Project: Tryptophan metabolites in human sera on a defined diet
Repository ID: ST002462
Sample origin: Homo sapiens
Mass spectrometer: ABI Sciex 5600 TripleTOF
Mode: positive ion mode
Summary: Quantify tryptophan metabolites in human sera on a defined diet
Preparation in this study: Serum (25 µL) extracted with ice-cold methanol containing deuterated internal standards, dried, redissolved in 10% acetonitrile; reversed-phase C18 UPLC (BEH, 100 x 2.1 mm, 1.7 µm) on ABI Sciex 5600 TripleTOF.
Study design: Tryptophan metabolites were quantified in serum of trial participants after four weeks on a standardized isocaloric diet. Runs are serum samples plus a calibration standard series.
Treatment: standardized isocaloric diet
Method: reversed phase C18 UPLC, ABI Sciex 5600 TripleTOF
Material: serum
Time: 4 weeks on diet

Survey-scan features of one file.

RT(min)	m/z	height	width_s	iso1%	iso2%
9.43	275.918	7.5e1	51	-	-
9.43	269.168	7.2e1	23	-	-
9.43	197.174	7.0e1	37	-	-
9.43	171.165	6.9e1	21	-	-
9.43	101.949	6.2e1	30	-	-
9.43	131.963	5.9e1	44	-	-
9.43	111.127	4.9e1	21	-	-
9.43	135.092	4.6e1	21	-	-
9.47	170.112	8.4e1	14	-	-
9.47	175.056	5.7e1	16	-	-
9.47	88.119	4.1e1	30	-	-
9.55	235.159	1.6e2	25	-	-
9.55	252.130	1.4e2	32	-	-
9.55	141.000	1.1e2	11	-	-
9.55	331.247	1.0e2	14	-	-
9.55	255.186	1.0e2	16	-	-
9.55	181.104	9.4e1	34	-	-
9.55	265.171	8.4e1	28	-	-
9.55	292.221	8.2e1	14	-	-
9.55	277.246	8.1e1	21	-	-
9.55	268.135	6.3e1	16	-	-
9.55	323.181	5.4e1	18	-	-
9.55	224.098	5.0e1	23	-	-
9.55	152.123	4.5e1	16	-	-
9.55	116.081	4.4e1	16	-	-
9.55	207.160	4.1e1	14	-	-
9.58	352.353	2.6e2	9	34	-
9.58	234.118	1.5e2	14	-	-
9.58	197.139	9.6e1	21	-	-
9.58	101.068	7.0e1	18	-	-
9.58	108.970	6.6e1	64	-	-
9.58	195.119	5.8e1	18	-	-
9.58	249.175	5.3e1	18	-	-
9.58	111.972	5.1e1	53	-	-
9.58	125.115	4.3e1	32	-	-
9.58	212.904	3.7e1	11	-	-
9.58	172.115	3.7e1	21	-	-
9.58	70.070	3.3e1	21	-	-
9.58	132.114	2.9e1	18	-	-
9.66	157.102	2.0e2	21	-	-
